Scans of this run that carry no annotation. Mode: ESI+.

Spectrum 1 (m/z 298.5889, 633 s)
#m/e	height
168.9911	9
187.0215	7
188.0209	5
201.0874	19
202.9057	8
219.0214	7
227.2165	16
263.1788	20
268.2513	43
270.2879	100
271.1757	5
276.9594	8
277.1556	29
277.9908	10
278.2776	9
279.2715	17
294.2393	6

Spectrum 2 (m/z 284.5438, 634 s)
#m/e	height
118.9590	41
134.1210	51
140.1781	55
157.0656	48
165.0526	38
177.0406	76
177.2020	47
178.9908	44
183.0678	77
203.1764	45
212.7720	47
240.0845	100
254.7735	80
255.1832	43
261.7172	54
265.0901	84
266.1781	63
267.1119	62

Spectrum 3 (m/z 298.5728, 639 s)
#m/e	height
157.1420	38
194.0490	11
275.2148	100
279.1509	33

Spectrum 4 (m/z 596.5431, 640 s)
#m/e	height
286.0323	100
287.0303	24
297.0505	20
297.9791	19
328.0590	40
458.7415	16
469.2159	17
533.2360	95
534.3540	19
535.3213	31
548.1768	20
549.2298	18
550.3490	18
560.1746	18
560.3523	15
577.1714	19
578.2796	41
579.3287	37

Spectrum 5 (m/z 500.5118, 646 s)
#m/e	height
236.1074	10
482.3542	100
483.3310	31
484.3819	5

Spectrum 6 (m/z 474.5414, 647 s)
#m/e	height
236.1150	12
437.3281	12
456.3425	100
457.3318	29
458.3717	6

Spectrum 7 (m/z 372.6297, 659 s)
#m/e	height
120.1177	16
213.2396	4
259.1570	7
260.9542	4
273.1154	6
282.3358	4
300.2720	5
325.8648	6
326.3801	7
328.2761	28
335.3250	16
336.1979	9
353.2429	100
354.1221	18
354.2961	9
355.1973	14
357.8544	4

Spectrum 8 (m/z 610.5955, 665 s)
#m/e	height
473.3557	4
480.3715	39
481.3770	15
498.3692	100
499.3862	31
500.4501	7
552.2039	5
591.3014	5
593.2904	6

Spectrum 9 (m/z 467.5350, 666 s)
#m/e	height
176.9497	23
235.1036	21
283.1804	35
284.2292	14
311.0450	29
343.2442	19
355.0508	25
407.2856	26
408.1986	14
431.3082	25
432.1983	20
437.0137	14
447.1494	17
447.9793	16
448.2074	35
449.3313	100
450.3235	76
451.3248	100

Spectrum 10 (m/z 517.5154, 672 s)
#m/e	height
224.1568	12
241.1088	21
337.0792	12
349.1202	18
365.0221	13
391.2430	11
441.2576	18
470.9989	12
473.1674	25
488.9282	14
492.4907	21
495.0523	19
497.2777	27
498.2906	100
499.2960	90
500.1199	16
501.0184	11
501.3994	15

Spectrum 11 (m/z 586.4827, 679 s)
#m/e	height
286.0314	8
474.4319	8
520.3030	7
550.2883	57
551.3203	28
568.2682	100
569.2301	32
570.2733	5

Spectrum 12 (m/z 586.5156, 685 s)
#m/e	height
286.0833	5
328.1013	9
456.3527	15
457.4055	4
474.3852	40
475.3940	10
520.3491	6
532.2349	5
550.2853	23
551.2922	13
568.2999	100
569.2900	31
570.2671	4

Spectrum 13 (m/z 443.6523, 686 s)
#m/e	height
177.1190	4
201.1479	5
315.2246	26
316.1846	11
372.3325	4
381.2832	4
389.2802	4
397.1886	6
407.2650	20
408.2646	6
409.3252	5
424.2993	14
425.2798	56
426.2847	100
427.2888	24

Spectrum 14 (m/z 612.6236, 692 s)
#m/e	height
482.3858	40
483.3714	11
500.4018	100
501.3748	31

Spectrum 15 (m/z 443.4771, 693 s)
#m/e	height
175.1266	4
203.1931	4
205.1515	5
283.1489	6
301.1974	6
315.1869	6
379.2833	11
381.1850	4
389.3576	6
397.3028	10
407.2617	32
408.3326	8
413.3264	4
415.2694	6
423.3188	26
424.2998	21
425.3025	100
426.2601	37

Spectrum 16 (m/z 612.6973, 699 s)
#m/e	height
415.1807	5
482.3838	38
483.3892	14
500.3588	100
501.3484	35
502.4427	8
593.3241	5
594.0792	7
594.3370	5
595.2397	7
596.3087	6
597.4017	5

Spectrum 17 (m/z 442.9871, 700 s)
#m/e	height
201.2281	5
227.1732	5
245.2287	4
261.0821	7
273.1042	9
291.1376	9
303.1061	7
311.2849	4
345.2622	4
353.2404	5
405.3820	5
407.2750	31
408.2773	7
409.2499	12
423.3408	30
424.3259	14
425.3130	100
426.2796	22

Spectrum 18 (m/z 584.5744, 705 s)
#m/e	height
252.2865	6
257.0121	100
257.9667	11
264.2443	50
265.2256	11
282.2526	23
284.0476	13
284.9783	85
286.0131	27
286.8136	4
300.2755	38
301.1974	4
325.9900	5
328.0255	10
548.2538	34
549.3235	6
566.2179	39
567.2413	16

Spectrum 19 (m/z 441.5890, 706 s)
#m/e	height
187.1516	15
213.1555	13
215.1934	14
229.2545	16
231.1747	12
249.0754	16
269.2470	14
283.1597	17
293.2019	69
311.2035	100
312.2057	28
329.1906	90
330.1567	13
405.3045	14
406.2803	12
423.2910	48
424.3179	23
425.2954	35

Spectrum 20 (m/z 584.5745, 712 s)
#m/e	height
256.9983	100
258.0063	30
264.2805	69
265.2595	47
282.2923	29
284.0464	20
285.0179	97
286.0251	23
300.2618	54
518.2715	13
523.1746	17
539.1830	15
548.2283	35
551.3032	15
565.2301	26
566.2207	80
567.2898	32
568.3627	19

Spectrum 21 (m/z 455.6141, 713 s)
#m/e	height
173.1864	11
229.1492	17
242.9816	9
269.1943	13
279.1347	18
297.1377	26
325.1695	47
343.1794	100
344.1729	38
367.2060	9
381.3406	9
395.2032	12
401.2928	11
411.2733	19
419.2924	9
437.2858	42
438.2500	10
439.2927	15

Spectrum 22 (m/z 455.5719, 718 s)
#m/e	height
229.1291	18
297.2346	16
325.1852	22
331.1649	12
343.1813	56
391.2328	10
399.2464	17
408.2278	12
409.3771	14
411.2487	17
419.2200	21
421.3604	12
425.3834	10
435.2244	15
436.2715	21
437.2812	100
438.3033	48
439.3109	19

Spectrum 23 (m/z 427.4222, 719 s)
#m/e	height
267.1635	11
269.2104	22
283.1508	20
285.1411	18
297.2052	13
311.1719	11
313.1899	24
315.1962	31
323.1890	20
339.2093	11
341.1809	45
381.2520	28
391.2800	28
397.2206	35
407.2432	27
408.2649	10
409.2839	100
410.2897	21

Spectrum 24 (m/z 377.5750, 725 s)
#m/e	height
155.0633	11
157.0919	58
159.0976	100
171.1012	94
185.1188	16
195.0351	9
197.1406	34
209.1259	13
211.1089	12
223.1581	9
225.1810	9
236.9807	9
249.1542	14
251.1451	39
253.1820	49
293.1890	28
307.2594	15
348.2501	25

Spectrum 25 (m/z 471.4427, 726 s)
#m/e	height
161.1604	14
214.2085	20
313.3883	15
337.0291	30
341.2216	31
358.1729	13
400.2787	23
400.4559	15
425.2332	35
426.2346	13
427.3001	21
435.2597	27
436.2455	13
437.3322	100
452.3773	39
453.2454	37
454.3084	59
455.3092	18

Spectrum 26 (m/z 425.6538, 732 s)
#m/e	height
189.1253	9
213.1034	9
231.1273	11
283.1820	5
327.1719	4
337.1757	7
379.3136	7
381.3059	4
389.2829	8
397.3070	10
406.2941	4
407.2463	100
408.2703	26
409.3165	7

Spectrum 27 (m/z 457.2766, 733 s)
#m/e	height
203.1428	8
269.2591	9
283.2238	10
325.1939	16
327.2500	9
331.0746	10
343.1910	11
345.2056	20
384.3241	9
393.3145	12
411.2660	9
412.2952	8
419.2127	9
421.3833	44
437.3228	31
438.2981	31
439.2841	100
440.3345	26

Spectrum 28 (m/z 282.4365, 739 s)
#m/e	height
107.1194	13
121.1600	7
123.1562	8
125.1339	8
128.0844	6
135.1252	12
149.1347	14
151.1284	7
163.1276	12
177.1730	11
184.1330	5
191.1414	10
209.2139	6
247.2181	100
248.1579	14
263.1395	5
265.2161	76
266.1231	9

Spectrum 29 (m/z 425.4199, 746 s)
#m/e	height
184.9016	11
186.9505	19
234.2003	14
272.1679	10
282.0682	12
283.1112	24
287.1302	15
295.1194	9
299.1191	12
301.1480	21
310.1558	15
313.2008	21
315.0766	11
365.3663	10
390.2986	14
406.2940	42
407.2164	100
408.2643	31

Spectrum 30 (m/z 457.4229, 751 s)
#m/e	height
200.2151	40
300.2945	17
315.2207	100
316.1747	23
331.0947	4
376.1416	10
397.3337	15
398.2291	5
409.3168	5
411.2245	4
421.3023	7
437.1222	4
437.3163	7
438.3469	9
439.3102	26
440.3791	4

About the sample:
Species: Fungi
Mass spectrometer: amaZon X
Preparation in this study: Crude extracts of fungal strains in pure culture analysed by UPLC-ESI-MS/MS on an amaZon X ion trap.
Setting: root endosphere isolate
Material: crude extract of pure fungal culture
Method: UPLC-ESI-MS/MS, amaZon X
Project: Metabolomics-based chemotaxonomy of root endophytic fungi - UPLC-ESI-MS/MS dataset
